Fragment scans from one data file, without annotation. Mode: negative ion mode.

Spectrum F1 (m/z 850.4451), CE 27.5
| m/z | rel. int. |
|---|---|
| 61.988 | 999 |
| 80.965 | 10 |

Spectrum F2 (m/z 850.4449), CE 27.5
| m/z | rel. int. |
|---|---|
| 61.988 | 999 |

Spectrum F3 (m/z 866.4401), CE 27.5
| m/z | rel. int. |
|---|---|
| 61.988 | 999 |
| 145.030 | 33 |
| 117.035 | 13 |

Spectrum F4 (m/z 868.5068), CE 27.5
| m/z | rel. int. |
|---|---|
| 61.988 | 999 |
| 70.212 | 14 |

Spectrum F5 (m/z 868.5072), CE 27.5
| m/z | rel. int. |
|---|---|
| 61.988 | 999 |

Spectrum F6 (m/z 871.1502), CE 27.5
| m/z | rel. int. |
|---|---|
| 417.083 | 999 |
| 284.032 | 471 |
| 285.040 | 355 |
| 255.030 | 350 |
| 227.035 | 186 |
| 418.086 | 117 |
| 256.035 | 41 |
| 229.050 | 31 |
| 228.039 | 28 |
| 282.107 | 27 |
| 125.024 | 25 |
| 437.257 | 22 |
| 224.282 | 21 |
| 83.062 | 17 |

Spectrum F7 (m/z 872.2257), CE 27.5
| m/z | rel. int. |
|---|---|
| 61.988 | 999 |
| 145.030 | 271 |
| 117.035 | 99 |
| 809.232 | 83 |
| 663.195 | 40 |
| 810.234 | 24 |
| 119.051 | 17 |
| 163.041 | 15 |
| 175.041 | 15 |
| 146.033 | 12 |
| 160.017 | 11 |
| 169.014 | 10 |

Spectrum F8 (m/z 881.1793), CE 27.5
| m/z | rel. int. |
|---|---|
| 300.028 | 999 |
| 301.035 | 846 |
| 447.094 | 735 |
| 433.078 | 716 |
| 271.025 | 504 |
| 255.030 | 287 |
| 151.004 | 173 |
| 243.030 | 97 |
| 178.999 | 95 |
| 448.096 | 95 |
| 434.080 | 77 |
| 302.040 | 67 |
| 272.030 | 48 |
| 107.014 | 47 |
| 125.025 | 45 |
| 121.029 | 42 |
| 163.004 | 40 |
| 227.036 | 36 |
| 109.030 | 30 |
| 245.045 | 28 |
| 283.026 | 24 |
| 211.040 | 20 |
| 229.051 | 20 |
| 65.003 | 17 |
| 169.014 | 16 |
| 256.035 | 16 |
| 273.040 | 16 |
| 148.017 | 15 |
| 199.040 | 15 |
| 254.022 | 15 |
| 108.022 | 14 |
| 255.057 | 14 |
| 226.027 | 13 |
| 239.034 | 12 |
| 83.014 | 11 |
| 201.056 | 11 |

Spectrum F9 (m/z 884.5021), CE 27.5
| m/z | rel. int. |
|---|---|
| 61.988 | 999 |

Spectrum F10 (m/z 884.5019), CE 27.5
| m/z | rel. int. |
|---|---|
| 61.988 | 999 |

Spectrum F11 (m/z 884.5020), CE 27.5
| m/z | rel. int. |
|---|---|
| 61.988 | 999 |
| 116.929 | 12 |

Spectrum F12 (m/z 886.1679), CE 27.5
| m/z | rel. int. |
|---|---|
| 635.089 | 999 |
| 169.014 | 907 |
| 125.025 | 661 |
| 636.093 | 167 |
| 211.025 | 92 |
| 107.014 | 65 |
| 483.077 | 61 |
| 123.009 | 46 |
| 313.058 | 43 |
| 465.068 | 43 |
| 170.018 | 40 |
| 271.046 | 32 |
| 126.028 | 28 |
| 168.008 | 26 |
| 308.078 | 25 |
| 193.014 | 22 |
| 295.047 | 17 |
| 241.034 | 15 |
| 353.989 | 15 |
| 95.014 | 14 |
| 97.030 | 14 |
| 136.988 | 14 |
| 71.014 | 13 |
| 140.012 | 13 |
| 191.036 | 13 |
| 235.097 | 13 |
| 329.187 | 13 |
| 423.056 | 13 |
| 85.030 | 12 |
| 87.009 | 12 |
| 387.272 | 12 |
| 721.141 | 12 |
| 68.067 | 11 |
| 113.025 | 11 |

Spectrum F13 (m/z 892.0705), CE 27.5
| m/z | rel. int. |
|---|---|
| 273.004 | 999 |
| 245.009 | 710 |
| 300.999 | 638 |
| 298.984 | 563 |
| 270.989 | 562 |
| 217.014 | 376 |
| 247.025 | 339 |
| 275.020 | 274 |
| 189.019 | 258 |
| 229.014 | 250 |
| 291.015 | 244 |
| 793.054 | 204 |
| 145.030 | 199 |
| 201.020 | 199 |
| 173.024 | 195 |
| 161.025 | 184 |
| 214.999 | 172 |
| 811.060 | 164 |
| 242.994 | 159 |
| 191.036 | 148 |
| 299.991 | 143 |
| 163.040 | 126 |
| 203.035 | 125 |
| 187.004 | 112 |
| 274.007 | 107 |
| 316.994 | 105 |
| 261.004 | 102 |
| 435.055 | 99 |
| 147.045 | 92 |
| 219.030 | 91 |
| 289.000 | 88 |
| 751.043 | 83 |
| 133.030 | 82 |
| 257.009 | 80 |
| 177.019 | 78 |
| 175.040 | 76 |

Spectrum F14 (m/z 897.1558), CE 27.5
| m/z | rel. int. |
|---|---|
| 116.929 | 999 |
| 99.926 | 121 |
| 117.929 | 54 |
| 145.030 | 18 |

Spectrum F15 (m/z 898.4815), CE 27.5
| m/z | rel. int. |
|---|---|
| 98.218 | 999 |
| 220.333 | 402 |
| 236.309 | 399 |
| 274.148 | 387 |
| 220.356 | 360 |
| 229.983 | 360 |
| 78.260 | 360 |
| 70.519 | 298 |

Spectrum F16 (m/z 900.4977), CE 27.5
| m/z | rel. int. |
|---|---|
| 80.965 | 999 |
| 175.025 | 909 |
| 277.217 | 574 |
| 71.014 | 561 |
| 507.008 | 513 |
| 278.222 | 485 |
| 782.435 | 412 |
| 94.981 | 409 |
| 115.004 | 396 |
| 225.009 | 376 |
| 249.115 | 372 |
| 692.201 | 371 |
| 78.987 | 359 |

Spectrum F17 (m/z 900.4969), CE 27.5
| m/z | rel. int. |
|---|---|
| 69.850 | 999 |
| 80.965 | 545 |
| 219.087 | 258 |
| 694.133 | 245 |
| 130.369 | 242 |
| 143.429 | 233 |
| 138.315 | 213 |

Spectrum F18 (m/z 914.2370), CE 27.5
| m/z | rel. int. |
|---|---|
| 145.030 | 999 |
| 117.035 | 395 |
| 851.241 | 289 |
| 852.245 | 91 |
| 119.050 | 86 |
| 175.040 | 86 |
| 163.040 | 81 |
| 705.205 | 70 |
| 160.017 | 61 |
| 161.025 | 56 |
| 146.033 | 39 |
| 134.037 | 31 |
| 193.050 | 29 |
| 235.061 | 27 |
| 809.236 | 26 |
| 133.029 | 19 |
| 663.192 | 19 |
| 132.022 | 15 |
| 706.205 | 15 |
| 118.038 | 14 |
| 135.045 | 14 |
| 179.035 | 12 |
| 675.194 | 12 |
| 810.235 | 12 |
| 176.046 | 11 |

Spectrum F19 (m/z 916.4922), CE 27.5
| m/z | rel. int. |
|---|---|
| 71.260 | 999 |
| 129.428 | 839 |
| 637.252 | 798 |
| 428.472 | 727 |
| 112.809 | 666 |
| 93.476 | 659 |
| 101.248 | 646 |
| 141.334 | 638 |
| 83.355 | 606 |

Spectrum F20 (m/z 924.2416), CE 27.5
| m/z | rel. int. |
|---|---|
| 160.017 | 999 |
| 175.040 | 848 |
| 132.022 | 422 |
| 861.249 | 322 |
| 145.030 | 270 |
| 117.035 | 218 |
| 193.051 | 132 |
| 161.021 | 127 |
| 134.037 | 121 |
| 235.060 | 54 |
| 440.705 | 52 |
| 97.100 | 48 |
| 81.042 | 47 |
| 250.263 | 47 |

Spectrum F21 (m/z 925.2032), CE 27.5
| m/z | rel. int. |
|---|---|
| 447.093 | 999 |
| 300.027 | 650 |
| 301.035 | 617 |
| 271.025 | 339 |
| 255.030 | 187 |
| 151.004 | 151 |
| 448.097 | 114 |
| 477.051 | 91 |
| 300.997 | 90 |
| 299.992 | 84 |
| 243.030 | 79 |
| 178.999 | 67 |
| 125.024 | 48 |
| 169.014 | 47 |
| 302.039 | 46 |
| 301.999 | 42 |
| 476.054 | 41 |
| 475.053 | 40 |
| 107.014 | 36 |
| 121.030 | 35 |
| 163.004 | 35 |
| 109.029 | 30 |
| 272.029 | 30 |
| 477.113 | 30 |
| 314.043 | 25 |
| 227.035 | 24 |
| 245.045 | 23 |
| 283.024 | 22 |
| 299.019 | 17 |
| 256.034 | 16 |
| 65.003 | 15 |
| 211.040 | 14 |
| 273.040 | 14 |
| 148.016 | 13 |
| 199.039 | 13 |
| 108.021 | 11 |

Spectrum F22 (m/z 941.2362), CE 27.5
| m/z | rel. int. |
|---|---|
| 88.988 | 999 |
| 145.030 | 35 |
| 69.005 | 21 |
| 117.035 | 17 |
| 89.991 | 13 |
| 116.929 | 13 |

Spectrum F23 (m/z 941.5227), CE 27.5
| m/z | rel. int. |
|---|---|
| 103.015 | 999 |
| 309.207 | 25 |
| 229.157 | 16 |
| 262.117 | 16 |
| 370.747 | 13 |
| 821.200 | 12 |
| 891.695 | 12 |
| 134.037 | 11 |
| 135.012 | 11 |
| 171.096 | 11 |
| 247.907 | 11 |

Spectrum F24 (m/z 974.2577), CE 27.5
| m/z | rel. int. |
|---|---|
| 160.017 | 999 |
| 175.040 | 910 |
| 911.263 | 328 |
| 132.022 | 316 |
| 145.030 | 288 |
| 134.038 | 166 |
| 193.051 | 160 |
| 735.214 | 160 |
| 117.035 | 126 |
| 161.025 | 104 |
| 912.259 | 90 |
| 851.241 | 81 |
| 869.245 | 66 |
| 146.033 | 65 |
| 176.044 | 50 |
| 693.206 | 49 |
| 736.215 | 45 |
| 135.045 | 43 |
| 149.061 | 42 |
| 717.206 | 41 |
| 179.036 | 36 |
| 675.197 | 36 |
| 235.061 | 35 |
| 178.028 | 30 |
| 121.030 | 26 |
| 911.099 | 26 |
| 133.030 | 23 |
| 163.040 | 23 |
| 118.038 | 21 |
| 852.256 | 21 |
| 113.024 | 20 |
| 119.051 | 19 |
| 399.947 | 18 |
| 228.984 | 17 |
| 331.969 | 17 |

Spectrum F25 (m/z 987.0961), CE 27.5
| m/z | rel. int. |
|---|---|
| 337.020 | 999 |
| 205.051 | 252 |
| 193.014 | 211 |
| 163.040 | 201 |
| 249.041 | 193 |
| 161.061 | 130 |
| 187.040 | 88 |
| 133.066 | 78 |
| 151.040 | 73 |
| 338.024 | 70 |
| 177.056 | 59 |
| 159.045 | 54 |
| 190.027 | 48 |
| 135.045 | 46 |
| 145.030 | 39 |
| 293.031 | 37 |
| 162.032 | 36 |
| 149.025 | 35 |
| 203.035 | 31 |
| 121.066 | 29 |
| 125.025 | 29 |
| 300.998 | 28 |
| 169.014 | 27 |
| 149.061 | 24 |
| 107.050 | 22 |
| 165.019 | 21 |
| 123.046 | 20 |
| 461.037 | 20 |
| 119.050 | 19 |
| 161.024 | 19 |
| 175.040 | 19 |
| 191.035 | 19 |
| 273.004 | 18 |
| 121.029 | 17 |
| 137.024 | 17 |
| 117.035 | 16 |

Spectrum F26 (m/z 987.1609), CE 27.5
| m/z | rel. int. |
|---|---|
| 475.089 | 999 |
| 300.028 | 918 |
| 271.025 | 514 |
| 255.030 | 258 |
| 68.958 | 210 |
| 301.033 | 208 |
| 476.093 | 87 |
| 243.029 | 74 |
| 169.014 | 58 |
| 272.030 | 52 |
| 151.004 | 41 |
| 125.025 | 37 |
| 68.962 | 34 |
| 115.071 | 25 |
| 538.353 | 25 |
| 100.932 | 24 |
| 227.034 | 24 |
| 404.761 | 24 |
| 156.117 | 22 |

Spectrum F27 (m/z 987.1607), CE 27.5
| m/z | rel. int. |
|---|---|
| 475.089 | 999 |
| 300.028 | 490 |
| 301.034 | 396 |
| 271.025 | 319 |
| 255.030 | 164 |
| 151.004 | 118 |
| 271.069 | 84 |
| 783.494 | 81 |
| 476.092 | 71 |
| 527.746 | 63 |
| 301.004 | 62 |

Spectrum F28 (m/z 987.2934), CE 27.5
| m/z | rel. int. |
|---|---|
| 145.030 | 999 |
| 117.035 | 499 |
| 119.050 | 73 |
| 957.284 | 72 |
| 353.104 | 62 |
| 163.040 | 53 |
| 823.247 | 51 |
| 146.033 | 41 |
| 969.282 | 39 |
| 811.247 | 35 |
| 338.081 | 29 |
| 323.092 | 25 |
| 958.285 | 23 |
| 307.082 | 22 |
| 633.182 | 22 |
| 118.038 | 18 |
| 970.278 | 18 |
| 309.079 | 15 |
| 267.066 | 14 |
| 341.103 | 12 |
| 824.244 | 11 |
| 487.145 | 10 |
| 987.289 | 10 |

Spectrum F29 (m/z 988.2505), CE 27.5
| m/z | rel. int. |
|---|---|
| 145.030 | 999 |
| 117.035 | 456 |
| 925.259 | 219 |
| 779.220 | 155 |
| 146.033 | 98 |
| 119.050 | 94 |
| 160.017 | 86 |
| 163.040 | 84 |
| 175.040 | 66 |
| 926.266 | 56 |
| 132.022 | 40 |
| 176.043 | 40 |
| 161.021 | 32 |
| 118.038 | 28 |
| 780.222 | 26 |
| 165.056 | 21 |
| 633.183 | 21 |
| 147.035 | 17 |
| 205.051 | 15 |
| 150.033 | 14 |
| 120.054 | 13 |
| 453.118 | 13 |
| 133.026 | 12 |

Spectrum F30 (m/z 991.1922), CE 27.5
| m/z | rel. int. |
|---|---|
| 477.104 | 999 |
| 300.028 | 696 |
| 315.051 | 586 |
| 271.025 | 253 |
| 478.107 | 101 |
| 255.030 | 98 |
| 299.020 | 70 |
| 301.033 | 51 |
| 243.031 | 37 |
| 316.055 | 36 |
| 272.029 | 21 |
| 125.025 | 14 |
| 227.037 | 12 |
| 256.032 | 12 |
| 462.080 | 12 |

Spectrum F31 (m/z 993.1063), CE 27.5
| m/z | rel. int. |
|---|---|
| 337.020 | 999 |
| 205.051 | 255 |
| 163.040 | 193 |
| 193.014 | 193 |
| 249.041 | 170 |
| 161.061 | 121 |
| 187.040 | 95 |
| 133.066 | 77 |
| 151.040 | 76 |
| 338.024 | 72 |
| 159.045 | 57 |
| 177.056 | 57 |
| 135.045 | 46 |
| 190.027 | 43 |
| 149.025 | 41 |
| 145.030 | 38 |
| 162.033 | 38 |
| 149.061 | 33 |
| 293.031 | 32 |
| 300.999 | 32 |
| 203.036 | 31 |
| 121.066 | 29 |
| 275.021 | 24 |
| 175.041 | 23 |
| 237.004 | 23 |
| 137.025 | 21 |
| 119.050 | 20 |
| 165.020 | 19 |
| 107.050 | 18 |
| 146.037 | 17 |
| 121.030 | 16 |
| 231.030 | 16 |
| 233.009 | 15 |
| 191.035 | 14 |
| 143.050 | 13 |
| 105.035 | 12 |

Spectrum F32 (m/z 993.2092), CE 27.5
| m/z | rel. int. |
|---|---|
| 301.036 | 999 |
| 599.105 | 419 |
| 151.004 | 295 |
| 178.999 | 149 |
| 107.014 | 92 |
| 121.030 | 78 |
| 302.039 | 78 |
| 600.107 | 63 |
| 163.004 | 36 |
| 109.030 | 33 |
| 169.014 | 33 |
| 83.014 | 29 |
| 255.030 | 29 |
| 273.041 | 26 |
| 119.050 | 21 |
| 245.045 | 20 |
| 271.025 | 20 |
| 229.051 | 19 |
| 300.027 | 17 |
| 227.035 | 15 |
| 93.035 | 13 |
| 283.025 | 12 |
| 139.040 | 10 |

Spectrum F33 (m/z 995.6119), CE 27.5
| m/z | rel. int. |
|---|---|
| 279.233 | 999 |
| 476.279 | 449 |
| 78.959 | 94 |
| 280.237 | 75 |
| 477.281 | 47 |
| 69.050 | 44 |
| 140.012 | 24 |
| 214.049 | 21 |
| 152.995 | 12 |

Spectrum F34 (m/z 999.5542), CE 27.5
| m/z | rel. int. |
|---|---|
| 309.207 | 999 |
| 291.197 | 414 |
| 397.133 | 305 |
| 310.215 | 145 |
| 183.901 | 137 |
| 228.949 | 125 |
| 214.941 | 112 |
| 648.119 | 107 |

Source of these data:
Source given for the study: Persicaria chinensis
Acquired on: Q Exactive
Project: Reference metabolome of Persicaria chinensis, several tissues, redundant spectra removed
